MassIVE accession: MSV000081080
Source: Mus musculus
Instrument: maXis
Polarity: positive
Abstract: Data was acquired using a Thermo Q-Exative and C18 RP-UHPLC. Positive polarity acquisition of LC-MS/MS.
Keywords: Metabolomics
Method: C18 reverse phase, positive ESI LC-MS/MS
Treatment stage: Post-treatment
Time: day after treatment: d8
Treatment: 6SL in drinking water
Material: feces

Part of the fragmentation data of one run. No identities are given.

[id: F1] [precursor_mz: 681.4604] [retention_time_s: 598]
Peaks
117.0903/22%
175.1304/30%
377.2112/27%
380.2387/21%
389.2440/27%
432.2623/35%
438.2812/16%
447.2871/25%
461.2839/26%
490.3036/34%
505.3278/34%
548.3450/16%
563.3699/23%
564.3754/17%
621.4116/16%
677.4287/17%
677.7711/100%
678.1025/73%
678.4379/53%
678.7736/23%
679.1044/19%
679.4454/34%

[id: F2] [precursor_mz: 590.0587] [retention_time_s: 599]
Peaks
108.0823/1%
117.0892/1%
157.1220/1%
175.1299/1%
186.1226/1%
197.1131/1%
331.2088/2%
351.2180/1%
371.2381/1%
389.2441/4%
438.2821/1%
447.2865/4%
448.2895/1%
467.3001/1%
467.8025/1%
496.3186/1%
496.8243/1%
505.3284/4%
506.3310/1%
563.3676/2%
588.1270/1%
590.0581/100%

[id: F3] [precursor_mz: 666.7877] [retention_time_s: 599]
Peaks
117.0902/30%
333.1882/36%
371.2378/31%
380.2373/28%
389.2466/60%
391.2292/31%
409.2570/27%
410.2520/33%
438.2807/39%
439.2751/58%
439.7712/29%
447.2865/33%
468.2943/28%
496.3232/28%
497.3137/27%
505.3303/37%
526.3334/33%
563.3710/32%
584.3741/28%
663.0928/48%
663.4315/100%
663.7650/99%

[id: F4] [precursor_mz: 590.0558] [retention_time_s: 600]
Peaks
115.0746/1%
117.0890/2%
157.1197/1%
175.1294/1%
255.1518/1%
313.1946/1%
331.2028/1%
371.2334/1%
389.2461/4%
409.2586/1%
438.2809/2%
439.7829/1%
447.2859/2%
448.2873/1%
467.3035/1%
467.8021/1%
496.3184/1%
505.3299/2%
563.3713/3%
564.3667/1%
587.6328/1%
590.0557/100%

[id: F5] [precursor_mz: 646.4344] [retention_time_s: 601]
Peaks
117.0885/44%
133.0828/53%
347.1988/73%
359.2146/46%
380.2394/51%
388.2346/73%
389.2451/71%
405.2382/63%
409.2581/64%
417.2600/54%
417.7621/52%
438.2805/49%
446.2794/75%
447.2827/100%
463.2808/80%
475.2976/51%
504.3206/70%
505.3241/68%
533.3411/43%
579.3663/45%
621.4045/45%
637.4041/50%

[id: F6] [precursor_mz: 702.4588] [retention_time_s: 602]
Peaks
108.0838/1%
115.0734/1%
117.0900/2%
133.0816/1%
175.1302/1%
389.2421/1%
395.2434/1%
405.2390/1%
417.2571/1%
419.2528/1%
435.2435/1%
447.2838/2%
461.2849/1%
477.2965/1%
519.3286/1%
535.3387/1%
563.3626/1%
653.4208/1%
653.7562/1%
654.0939/2%
695.4393/1%
702.4587/100%

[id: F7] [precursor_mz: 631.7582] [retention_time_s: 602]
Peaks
117.0878/71%
175.1283/46%
313.1926/50%
331.2046/39%
361.2142/44%
366.2234/63%
366.7238/41%
380.2373/57%
389.2446/98%
395.2433/62%
409.2585/59%
419.2522/56%
424.2642/63%
433.2708/39%
438.2831/63%
447.2851/100%
453.2841/74%
467.2964/43%
482.3058/45%
505.3306/81%
511.3237/44%
563.3649/38%

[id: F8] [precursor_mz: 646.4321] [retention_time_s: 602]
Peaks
117.0894/39%
133.0845/39%
233.1701/50%
255.1490/37%
347.1950/53%
359.2173/34%
380.2364/57%
388.2340/36%
388.7375/37%
389.2446/74%
417.2523/83%
438.2736/41%
438.7807/44%
446.2783/100%
447.2854/73%
448.2907/38%
463.2805/53%
475.3013/57%
504.3142/42%
505.3235/52%
521.3167/38%
563.3643/54%

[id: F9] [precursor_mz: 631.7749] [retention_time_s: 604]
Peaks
117.0913/94%
175.1328/51%
361.2197/65%
380.2476/48%
389.2537/66%
395.2535/81%
395.7547/47%
409.2686/53%
419.2655/73%
424.2741/61%
424.7742/58%
431.2827/49%
438.2886/58%
447.2963/68%
453.2956/73%
453.7980/75%
477.3072/90%
482.3158/60%
482.8202/64%
496.3281/63%
505.3397/71%
511.3369/100%

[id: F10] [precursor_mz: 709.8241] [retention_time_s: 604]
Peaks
117.0916/71%
175.1351/95%
177.1155/62%
305.1594/45%
363.2020/68%
380.2485/52%
389.2537/100%
396.2413/88%
425.2640/61%
425.7655/45%
432.2703/49%
447.2977/77%
454.2851/72%
483.3079/68%
483.8097/49%
505.3383/59%
512.3296/51%
541.3470/48%
621.4228/46%
687.4609/54%
687.7964/75%
707.7994/57%

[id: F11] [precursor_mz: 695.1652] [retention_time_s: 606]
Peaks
117.0937/52%
133.0905/58%
175.1394/48%
177.1197/52%
316.1960/48%
319.1824/58%
374.2394/52%
377.2267/97%
380.2590/55%
389.2659/58%
403.2624/82%
409.2758/54%
432.2804/85%
447.3079/69%
461.3026/100%
490.3264/63%
505.3530/56%
519.3481/49%
548.3731/63%
563.3956/46%
639.1188/53%
679.4845/50%

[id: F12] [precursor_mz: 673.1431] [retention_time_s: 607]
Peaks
108.0889/2%
117.0935/2%
157.1294/1%
233.1811/1%
313.2083/1%
371.2585/1%
373.2433/1%
389.2652/1%
395.2643/1%
405.2564/1%
417.2736/2%
429.2999/1%
447.3062/3%
449.2888/2%
467.3261/1%
477.3219/1%
505.3526/2%
563.3948/2%
624.4364/1%
624.7812/1%
671.4614/2%
673.1415/100%

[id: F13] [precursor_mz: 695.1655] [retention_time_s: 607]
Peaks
117.0947/61%
133.0889/65%
157.1091/47%
175.1376/50%
313.2084/48%
319.1828/94%
345.2173/63%
374.2391/67%
377.2282/67%
403.2596/52%
432.2842/87%
432.7841/71%
438.3015/80%
447.3057/100%
461.3085/78%
490.3267/80%
490.8317/51%
519.3484/76%
548.3685/51%
563.3929/51%
672.8054/72%
679.4796/51%

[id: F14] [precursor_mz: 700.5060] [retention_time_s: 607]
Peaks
175.1389/14%
371.2526/13%
389.2625/19%
409.2792/21%
432.2853/18%
432.7810/20%
435.2717/14%
438.3014/16%
447.3087/24%
461.3059/17%
467.3195/16%
505.3510/26%
519.3473/19%
548.3674/23%
563.3937/19%
621.4391/21%
667.4437/14%
696.8093/42%
697.1486/77%
697.4832/100%
697.8210/43%
698.1532/20%

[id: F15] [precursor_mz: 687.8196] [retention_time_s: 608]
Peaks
117.0955/2%
175.1388/1%
351.2365/1%
352.2270/1%
389.2636/1%
409.2792/1%
410.2711/1%
438.3064/1%
439.2923/1%
447.3083/2%
449.2860/1%
468.3164/1%
496.3462/1%
497.3402/1%
497.8363/1%
505.3517/1%
563.3947/1%
584.3984/1%
621.4371/1%
679.4848/1%
681.4669/1%
687.8200/100%

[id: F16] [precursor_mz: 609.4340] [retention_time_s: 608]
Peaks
117.0938/2%
157.1275/1%
175.1373/1%
313.2104/1%
331.2262/2%
342.2312/1%
351.2370/1%
371.2552/1%
380.2587/1%
389.2636/2%
409.2798/2%
429.2942/1%
433.2896/1%
438.3061/1%
438.8050/1%
447.3068/4%
467.3211/1%
496.8443/1%
505.3486/3%
563.3953/2%
564.3971/1%
609.4315/100%

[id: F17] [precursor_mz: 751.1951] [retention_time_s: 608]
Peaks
108.0862/1%
117.0950/1%
133.0907/1%
172.1130/1%
186.1278/1%
374.2429/1%
377.2274/1%
389.2612/1%
405.2613/1%
461.3048/1%
521.3427/1%
525.3516/1%
672.8129/1%
687.8234/1%
696.8154/1%
697.1480/1%
702.1624/1%
702.4918/1%
702.8291/2%
703.1639/1%
749.5393/1%
751.1943/100%

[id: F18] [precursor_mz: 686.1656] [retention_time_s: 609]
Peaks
117.0967/45%
175.1402/44%
381.2500/40%
389.2642/68%
391.2418/52%
409.2762/49%
439.2929/65%
447.3081/99%
449.2867/50%
468.3140/51%
497.3354/56%
497.8369/38%
505.3492/67%
555.3752/40%
563.3928/52%
621.4405/58%
679.4852/67%
681.4624/41%
682.4723/65%
682.8082/97%
683.1406/100%
683.4736/53%

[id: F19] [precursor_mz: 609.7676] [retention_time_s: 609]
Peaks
108.0856/1%
117.0954/1%
157.1284/1%
175.1377/1%
313.2108/1%
331.2197/1%
380.2585/1%
389.2627/2%
400.2750/1%
409.2807/1%
409.7872/1%
438.3012/1%
447.3085/3%
467.3241/1%
503.3365/1%
505.3494/2%
554.3882/1%
563.3953/2%
609.7670/100%

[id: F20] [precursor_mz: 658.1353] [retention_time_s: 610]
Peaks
99.0844/2%
115.0806/2%
117.0943/2%
157.1261/2%
175.1384/4%
244.1696/1%
255.1645/2%
313.2076/3%
347.2169/1%
361.2294/2%
389.2637/3%
390.2678/1%
419.2751/2%
433.2920/1%
447.3090/2%
467.3239/2%
505.3518/2%
563.3932/2%
609.7635/2%
610.1036/2%
621.4370/2%
658.1324/100%

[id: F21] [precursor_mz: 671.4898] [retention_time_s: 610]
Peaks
175.1396/43%
331.2166/36%
389.2625/100%
409.2774/51%
417.2768/53%
417.7791/39%
446.2989/51%
447.3094/87%
448.3124/34%
463.3018/48%
475.3218/55%
475.8213/33%
504.3438/73%
505.3512/55%
562.3871/35%
563.3952/66%
564.3929/40%
621.4412/45%
637.4301/58%
668.4688/37%

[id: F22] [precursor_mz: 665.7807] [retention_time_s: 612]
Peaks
117.0886/58%
233.1688/41%
313.1920/47%
342.2121/46%
347.1960/44%
380.2386/39%
388.2360/100%
389.2448/73%
405.2397/50%
409.2598/50%
417.2544/71%
438.2838/67%
438.7790/47%
446.2784/99%
446.7784/43%
447.2831/76%
463.2808/46%
467.2995/42%
475.2975/50%
504.3192/74%
505.3240/53%
563.3587/47%

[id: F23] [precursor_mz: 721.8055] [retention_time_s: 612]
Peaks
115.0727/2%
117.0882/2%
133.0840/1%
175.1292/1%
366.2207/1%
389.2386/1%
391.2173/1%
402.2514/1%
419.2556/1%
439.2698/1%
468.2863/2%
475.2909/1%
475.7987/1%
504.3126/1%
535.3372/1%
577.3682/1%
672.7733/2%
673.1075/4%
673.4404/3%
673.7819/1%
709.4535/1%
721.8054/100%

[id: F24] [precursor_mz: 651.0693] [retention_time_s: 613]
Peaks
117.0823/68%
313.1762/56%
361.1946/53%
366.2036/45%
380.2182/41%
389.2247/73%
395.2229/90%
409.2361/56%
419.2309/84%
424.2408/100%
431.2518/35%
438.2571/42%
447.2637/50%
453.2596/44%
467.2733/51%
477.2691/37%
482.2801/42%
482.7816/57%
496.2926/39%
505.2978/45%
511.2972/59%
593.3420/36%

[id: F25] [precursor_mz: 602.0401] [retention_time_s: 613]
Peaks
117.0835/59%
175.1209/41%
186.1080/44%
313.1766/47%
351.1995/55%
371.2144/46%
380.2196/61%
380.7207/39%
389.2235/100%
409.2366/76%
409.7362/75%
429.2503/41%
438.2546/79%
438.7595/57%
447.2610/90%
448.2644/45%
467.2771/57%
496.2969/41%
496.7944/35%
505.2980/57%
525.3094/33%
563.3349/40%

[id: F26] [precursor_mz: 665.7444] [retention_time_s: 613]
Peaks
117.0817/76%
133.0760/58%
175.1212/54%
191.1157/47%
233.1588/46%
359.1982/56%
388.2145/53%
389.2220/84%
405.2190/67%
409.2352/61%
417.2343/72%
438.2540/47%
446.2554/56%
446.7534/45%
447.2601/80%
467.2762/60%
475.2669/100%
504.2921/46%
521.2881/44%
561.3217/51%
609.7047/45%
663.8834/49%

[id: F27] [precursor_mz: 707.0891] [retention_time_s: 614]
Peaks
87.0384/1%
108.0768/2%
117.0825/2%
347.1764/1%
366.2006/1%
405.2170/1%
424.2411/1%
447.2585/1%
463.2552/1%
477.2683/1%
482.2731/1%
482.7811/1%
505.2943/1%
621.3750/1%
658.0610/2%
658.3923/2%
658.7283/3%
659.0609/1%
675.4076/1%
687.7379/1%
704.3960/1%
707.0894/100%

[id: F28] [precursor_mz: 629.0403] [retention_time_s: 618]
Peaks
99.0724/2%
108.0758/2%
117.0799/3%
157.1093/2%
175.1181/2%
313.1705/2%
351.1892/2%
375.1966/1%
380.2097/1%
389.2198/2%
409.2314/4%
429.2394/1%
447.2501/3%
467.2659/1%
496.2820/1%
505.2894/4%
563.3307/2%
609.3553/1%
621.3638/3%
622.3671/1%
627.3561/3%
629.0375/100%

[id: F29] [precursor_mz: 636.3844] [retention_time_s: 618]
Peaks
117.0817/100%
313.1698/90%
351.1941/55%
373.2044/69%
373.7086/54%
375.2019/82%
380.2112/55%
389.2156/55%
402.2233/89%
409.2289/54%
409.7321/60%
429.2460/54%
431.7418/74%
433.2402/72%
438.2479/79%
447.2518/98%
460.2589/53%
467.2704/49%
489.2766/73%
505.2899/49%
563.3259/57%
621.3627/46%

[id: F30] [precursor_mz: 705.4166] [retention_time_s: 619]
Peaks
380.2008/67%
389.2106/67%
438.2407/42%
439.2325/60%
439.7312/45%
447.2467/100%
449.2256/42%
467.2574/45%
468.2485/75%
497.2671/72%
505.2827/69%
526.2854/50%
563.3172/63%
621.3513/50%
622.3528/42%
679.3872/74%
681.3675/66%
701.3901/45%
701.7211/77%
702.0598/92%
702.3939/96%
702.7315/65%

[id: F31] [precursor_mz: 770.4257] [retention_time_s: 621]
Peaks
115.0607/1%
117.0792/2%
175.1088/2%
389.1992/1%
409.2018/1%
417.2175/1%
432.2198/1%
433.2229/1%
447.2341/1%
461.7380/1%
505.2722/2%
621.3350/2%
677.6946/1%
679.3781/1%
692.0529/2%
692.7159/2%
706.7258/2%
721.4062/2%
721.7347/3%
722.0679/2%
722.3994/2%
770.4262/100%

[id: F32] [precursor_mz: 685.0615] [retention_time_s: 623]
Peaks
117.0788/85%
347.1643/64%
351.1855/55%
380.1994/88%
388.1978/78%
389.2062/77%
395.2121/53%
405.2010/54%
409.2181/100%
417.2181/98%
417.7168/65%
438.2383/68%
446.2338/80%
447.2395/60%
467.2527/69%
475.2489/91%
496.2695/60%
504.2655/76%
505.2786/84%
533.2874/66%
629.0172/86%
629.3590/58%

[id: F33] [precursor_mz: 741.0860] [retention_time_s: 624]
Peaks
99.0710/1%
115.0627/1%
117.0775/1%
219.1372/1%
389.2035/1%
403.1997/1%
431.2406/1%
446.2330/1%
447.2415/1%
475.2556/1%
490.2667/1%
496.2642/1%
497.2643/1%
621.3500/1%
629.0242/1%
677.3866/1%
692.0547/2%
692.3949/3%
692.7255/3%
693.0570/1%
721.7350/1%
741.0867/100%

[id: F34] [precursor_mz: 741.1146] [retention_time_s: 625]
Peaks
108.0765/1%
117.0820/1%
345.1853/1%
389.2232/1%
403.2198/1%
408.2344/1%
447.2566/1%
461.2544/1%
461.7573/1%
468.2688/1%
491.2802/1%
493.2640/1%
504.2896/1%
519.2973/1%
577.8312/1%
677.4120/1%
677.7449/1%
692.4158/1%
692.7510/1%
693.0872/1%
738.4454/1%
741.1150/100%

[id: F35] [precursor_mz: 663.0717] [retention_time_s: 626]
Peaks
115.0671/1%
117.0824/2%
175.1225/2%
317.1715/1%
331.1876/1%
344.1858/1%
375.2062/1%
389.2215/2%
433.2525/1%
438.2510/1%
438.7539/1%
447.2618/1%
460.2645/2%
467.2777/1%
489.2919/1%
489.7842/1%
505.3016/2%
518.3032/2%
525.8052/1%
563.3339/1%
621.3721/1%
663.0709/100%

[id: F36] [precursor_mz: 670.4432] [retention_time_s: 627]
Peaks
117.0870/65%
351.2144/52%
361.2128/50%
389.2364/64%
395.2383/88%
409.2544/75%
419.2507/70%
424.2588/98%
438.2753/65%
447.2810/71%
453.2809/91%
477.2878/53%
482.3037/51%
511.3174/79%
511.8250/50%
540.3399/51%
569.8577/64%
648.0877/68%
651.4095/49%
667.4084/79%
667.6675/100%
667.9127/58%

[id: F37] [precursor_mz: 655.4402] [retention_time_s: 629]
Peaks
313.1917/50%
351.7184/50%
373.2292/50%
373.7302/42%
375.2258/55%
380.2374/70%
389.2429/48%
402.2490/81%
402.7507/60%
409.2605/52%
431.2714/80%
433.2674/75%
438.2777/64%
447.2848/100%
460.2893/81%
467.2998/94%
467.7979/43%
489.8098/48%
491.3116/42%
496.3188/43%
505.3249/49%
653.4140/44%

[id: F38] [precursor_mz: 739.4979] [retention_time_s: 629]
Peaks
319.1655/40%
374.2187/39%
389.2418/40%
403.2433/39%
409.2575/59%
432.2619/59%
438.2747/59%
447.2850/68%
461.2777/47%
467.2974/58%
467.7936/39%
505.3248/55%
548.3439/69%
548.8436/37%
563.3647/45%
621.4034/37%
648.4196/42%
667.4214/42%
679.4398/54%
735.8079/94%
736.1475/100%
736.4751/61%

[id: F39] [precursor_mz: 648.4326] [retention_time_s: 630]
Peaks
117.0873/1%
175.1313/1%
186.1218/1%
313.1949/1%
331.2054/1%
371.2332/1%
380.2377/2%
389.2442/2%
409.2599/1%
438.2809/2%
445.2699/1%
447.2858/3%
496.3229/1%
503.3073/1%
505.3272/2%
525.3445/2%
563.3708/2%
621.4096/2%
622.4107/1%
645.6630/1%
645.9171/1%
648.4333/100%

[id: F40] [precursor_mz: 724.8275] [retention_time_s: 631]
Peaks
117.0905/64%
380.2377/63%
389.2446/58%
409.2639/74%
410.2504/51%
439.2695/68%
447.2866/92%
468.2896/79%
496.3174/53%
497.3146/69%
526.3331/74%
563.3666/100%
584.3765/59%
621.4099/56%
623.3882/52%
677.4507/97%
677.7777/69%
679.4517/52%
721.1324/99%
721.4702/80%
721.8003/54%
722.1390/53%

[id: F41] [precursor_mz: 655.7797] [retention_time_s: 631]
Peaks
117.0888/47%
175.1320/35%
344.2102/40%
373.2310/45%
375.2333/44%
380.2425/61%
389.2474/45%
402.2541/57%
409.2617/100%
409.7614/35%
431.2716/68%
431.7720/40%
433.2728/60%
438.2839/39%
447.2867/40%
460.2935/44%
489.3084/81%
489.8130/36%
491.3152/35%
496.3199/35%
505.3330/41%
563.3657/34%

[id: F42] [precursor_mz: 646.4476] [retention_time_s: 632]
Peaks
115.0738/30%
117.0898/29%
175.1329/35%
233.1699/36%
331.2064/30%
342.2174/28%
371.2357/49%
380.2398/55%
380.7449/43%
389.2485/79%
409.2646/72%
429.2797/32%
438.2819/72%
438.7859/48%
447.2884/100%
467.3015/57%
496.3245/57%
505.3304/90%
525.3491/34%
563.3694/94%
564.3727/30%
621.4091/74%

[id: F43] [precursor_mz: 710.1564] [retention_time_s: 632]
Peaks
347.2057/32%
359.2221/28%
388.2439/35%
388.7421/28%
389.2463/45%
405.2428/27%
417.2605/52%
424.2681/32%
424.7659/28%
431.2734/30%
438.2795/34%
446.2818/37%
447.2889/57%
475.2982/42%
504.3204/32%
505.3314/47%
563.3701/44%
662.7760/100%
663.1099/74%
663.4472/68%
663.7821/42%
695.4517/27%

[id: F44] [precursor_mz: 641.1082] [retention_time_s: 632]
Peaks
117.0894/58%
175.1316/43%
313.1966/32%
331.2054/44%
380.2419/55%
380.7420/50%
389.2479/72%
408.2532/27%
409.2629/100%
409.7627/25%
438.2823/71%
438.7829/51%
447.2887/57%
448.2921/30%
467.3032/64%
467.8033/62%
496.3262/37%
496.8251/51%
505.3301/45%
525.3459/33%
563.3727/37%
621.4126/26%

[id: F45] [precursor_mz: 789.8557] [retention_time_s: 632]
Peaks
89.0589/2%
391.2330/2%
395.2540/2%
419.2578/2%
432.2674/3%
439.7731/2%
446.2841/3%
475.3203/2%
511.3217/2%
592.3813/2%
662.7701/2%
711.7944/3%
712.1385/3%
712.4673/2%
726.1492/3%
726.4728/5%
737.4998/2%
740.8195/2%
741.1531/5%
741.4893/5%
741.8173/3%
789.8546/100%

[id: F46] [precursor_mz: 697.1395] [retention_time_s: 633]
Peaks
115.0779/1%
157.1025/1%
361.2251/1%
366.2293/1%
389.2491/2%
409.2652/1%
409.7646/1%
424.2744/1%
438.2854/1%
438.7873/1%
447.2912/2%
467.3105/1%
477.3056/1%
496.3274/1%
505.3322/1%
621.4125/1%
648.1077/1%
648.4407/1%
648.7744/3%
649.1111/2%
679.4581/2%
697.1395/100%

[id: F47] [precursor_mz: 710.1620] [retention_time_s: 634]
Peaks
186.1251/54%
347.2068/47%
388.2452/55%
389.2510/61%
409.2661/58%
438.2841/73%
446.2869/86%
446.7897/73%
447.2923/88%
467.3062/51%
475.3044/49%
475.8110/50%
504.3227/61%
505.3329/60%
621.4180/48%
662.7812/87%
663.1144/100%
663.4513/76%
679.4573/50%
706.4680/46%
706.7982/54%
707.1337/64%

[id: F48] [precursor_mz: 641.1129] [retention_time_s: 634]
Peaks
117.0914/34%
313.1975/36%
331.2094/31%
351.2222/37%
371.2404/33%
380.2462/61%
389.2509/69%
409.2676/76%
409.7682/26%
438.2850/100%
438.7897/41%
447.2914/99%
467.3072/88%
467.8105/35%
496.3280/56%
496.8308/24%
505.3358/29%
525.3527/35%
525.8549/28%
554.3713/27%
563.3796/30%
621.4189/24%

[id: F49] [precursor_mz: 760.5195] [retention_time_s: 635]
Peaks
117.0892/2%
395.2504/2%
403.7590/2%
417.2661/2%
424.2718/2%
446.2915/2%
449.2757/2%
475.8079/2%
504.3247/2%
548.3581/2%
648.1159/3%
648.4429/4%
648.7811/3%
679.4598/2%
709.4622/2%
711.4827/6%
711.8220/9%
712.1572/11%
712.4850/4%
712.8273/3%
741.1709/3%
760.5206/100%

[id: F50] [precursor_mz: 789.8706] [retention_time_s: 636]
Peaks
380.2469/2%
389.2351/4%
409.7730/3%
425.2728/2%
453.2899/2%
477.3006/2%
505.3265/2%
512.8389/2%
605.4024/2%
696.8104/7%
697.1478/6%
697.4797/4%
697.8151/3%
712.1510/6%
712.4915/3%
723.5018/2%
726.1719/2%
726.4795/3%
745.5093/3%
745.8423/6%
746.1801/3%
789.8726/100%

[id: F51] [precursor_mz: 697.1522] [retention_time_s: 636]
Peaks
117.0927/1%
313.2032/1%
331.2116/1%
395.2564/1%
409.2729/1%
419.2695/1%
424.2749/1%
431.2885/1%
438.2920/1%
447.3016/1%
453.3023/1%
482.8210/1%
496.3389/1%
505.3436/1%
511.3429/1%
535.3548/1%
621.4285/1%
648.1153/1%
648.4510/1%
648.7879/1%
679.4694/1%
697.1534/100%

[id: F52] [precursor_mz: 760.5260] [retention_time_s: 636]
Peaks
117.0916/2%
197.1191/1%
373.2468/1%
409.2695/1%
417.2663/1%
435.2638/1%
468.3106/2%
490.3177/1%
497.3255/1%
548.3540/1%
648.1249/1%
648.4513/2%
681.4659/1%
696.8123/2%
697.1531/1%
711.4888/3%
711.8260/4%
712.1624/3%
712.5005/2%
712.8295/2%
713.1737/1%
760.5262/100%

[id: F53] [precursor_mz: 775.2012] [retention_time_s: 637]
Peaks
117.0938/2%
380.2515/2%
389.2596/3%
409.2726/2%
409.7776/1%
425.2714/2%
425.7659/2%
438.7986/2%
467.3125/2%
541.3615/3%
570.3679/2%
621.4277/2%
648.1176/2%
682.1479/2%
696.8190/2%
697.1564/2%
697.4776/2%
711.4958/1%
726.1652/3%
726.5023/3%
751.5083/2%
775.2007/100%

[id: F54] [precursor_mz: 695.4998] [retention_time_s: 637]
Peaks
175.1376/23%
361.2230/25%
389.2581/28%
395.2591/33%
419.2685/35%
424.2796/39%
447.2992/35%
453.3011/23%
460.3067/26%
467.3160/25%
477.3128/27%
482.3198/32%
511.3423/28%
563.3873/29%
621.4235/28%
648.1172/100%
648.4522/79%
648.7831/66%
651.4401/25%
679.4708/26%
692.9696/26%
693.4727/28%

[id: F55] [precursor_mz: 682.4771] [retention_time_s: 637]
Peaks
108.0855/2%
117.0916/1%
175.1354/2%
233.1787/2%
380.2530/1%
389.2583/2%
402.2673/1%
402.7594/1%
409.2724/2%
431.2874/2%
433.2782/2%
438.2983/1%
447.2998/2%
467.3188/2%
496.3354/2%
563.3854/2%
662.7911/2%
665.4591/1%
678.9534/1%
679.1995/2%
679.4701/1%
682.4763/100%

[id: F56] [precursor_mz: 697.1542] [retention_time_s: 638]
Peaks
117.0923/1%
175.1391/1%
361.2278/1%
366.7383/1%
380.2517/1%
389.2592/1%
419.2687/1%
424.2809/1%
438.2973/1%
447.3038/1%
453.2997/1%
482.3239/1%
505.3437/1%
563.3868/1%
621.4335/1%
648.1169/1%
648.4550/1%
648.7900/1%
649.1259/1%
651.4431/1%
679.4738/1%
697.1539/100%

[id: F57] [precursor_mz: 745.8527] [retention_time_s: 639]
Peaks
330.2064/1%
410.2713/2%
424.2773/2%
431.2818/1%
447.3024/1%
460.3146/1%
467.3143/1%
477.3164/1%
496.3333/1%
526.3401/2%
682.1373/1%
682.4759/2%
695.4749/1%
696.8179/3%
697.1500/10%
697.4866/8%
697.8237/4%
698.1511/2%
726.4940/1%
726.8427/1%
737.5151/1%
745.8519/100%

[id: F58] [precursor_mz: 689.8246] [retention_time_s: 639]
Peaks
117.0949/44%
337.2174/57%
366.2427/42%
375.2477/42%
380.2509/63%
395.2546/91%
409.2740/73%
424.2793/68%
424.7812/44%
429.2919/49%
438.3000/49%
447.3061/78%
453.3031/71%
467.3158/41%
482.3212/57%
496.3385/43%
511.3442/43%
540.3639/60%
648.1165/100%
648.4546/62%
651.4426/40%
667.7925/53%

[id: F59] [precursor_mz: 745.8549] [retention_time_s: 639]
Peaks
108.0881/1%
389.2581/1%
395.2569/1%
409.2788/1%
410.2671/2%
424.2856/1%
433.2879/1%
439.2896/1%
447.3033/1%
504.3450/1%
505.3414/1%
526.3514/2%
549.3746/1%
679.4816/1%
682.1450/1%
682.4688/1%
696.8252/4%
697.1559/6%
697.4944/4%
697.8220/3%
742.1873/1%
745.8551/100%

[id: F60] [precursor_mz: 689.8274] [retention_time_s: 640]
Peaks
117.0946/49%
233.1799/35%
361.2276/40%
389.2587/48%
395.2618/64%
409.2759/57%
431.2857/43%
438.2997/38%
447.3030/73%
453.3009/60%
453.8036/47%
477.3130/48%
482.3264/35%
482.8275/43%
540.3660/47%
648.1161/47%
648.4631/60%
667.4675/100%
667.7996/47%
668.1400/44%
687.8027/42%
688.2309/41%

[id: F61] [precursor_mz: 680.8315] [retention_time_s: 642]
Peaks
344.2241/55%
375.2453/82%
380.2585/82%
389.2625/61%
402.2666/86%
409.2785/100%
431.2912/95%
433.2911/76%
438.2987/81%
438.8002/78%
447.3050/76%
460.3127/67%
460.8131/54%
467.3206/57%
489.3327/65%
491.3333/53%
505.3491/86%
518.3616/52%
549.3743/66%
563.3942/54%
607.4162/80%
665.4660/52%

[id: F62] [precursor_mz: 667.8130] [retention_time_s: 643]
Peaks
117.0941/1%
175.1393/1%
186.1307/1%
351.2361/1%
371.2552/1%
380.2588/1%
380.7639/1%
389.2638/1%
409.2834/2%
438.3004/2%
438.8051/1%
447.3094/2%
467.3254/1%
467.8245/1%
496.3451/1%
496.8528/1%
505.3536/1%
525.3673/1%
563.3967/1%
621.4364/1%
622.4437/1%
667.8132/100%

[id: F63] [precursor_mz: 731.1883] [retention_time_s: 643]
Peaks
117.0940/1%
133.0894/1%
175.1395/1%
347.2182/1%
375.2466/1%
405.2608/1%
409.2798/1%
417.2769/1%
424.7896/1%
431.2939/1%
433.2932/1%
447.3086/1%
475.3276/1%
496.3506/1%
504.3405/1%
682.1600/2%
682.4890/3%
682.8248/3%
683.1580/1%
683.4893/1%
695.4911/1%
731.1890/100%
